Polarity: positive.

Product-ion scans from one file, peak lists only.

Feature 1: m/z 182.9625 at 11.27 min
182.9625	100.0

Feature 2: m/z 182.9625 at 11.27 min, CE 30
162.9937	100.0
153.0094	66.6
131.9743	58.9
113.9639	58.0
134.9989	54.8
159.9691	35.5
72.9378	34.1
90.9482	13.2
116.9885	10.4
148.9770	9.4
98.9846	9.0
56.9429	8.9
141.9586	7.8
172.9780	6.1

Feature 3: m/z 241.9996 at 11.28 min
241.9996	100.0

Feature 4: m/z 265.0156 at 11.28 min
265.0157	100.0

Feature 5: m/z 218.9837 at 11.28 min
218.9837	100.0

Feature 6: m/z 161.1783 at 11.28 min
160.1808	100.0
161.1838	8.8

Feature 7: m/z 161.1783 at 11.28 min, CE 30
72.0814	100.0
73.0847	83.6
127.1311	22.6
133.0648	3.0
89.1079	3.0
144.1575	2.9
126.1278	2.4
90.1112	2.4

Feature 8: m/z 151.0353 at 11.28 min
151.0353	100.0

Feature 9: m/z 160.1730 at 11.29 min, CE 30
72.0814	100.0
126.1278	13.6
89.1079	3.1
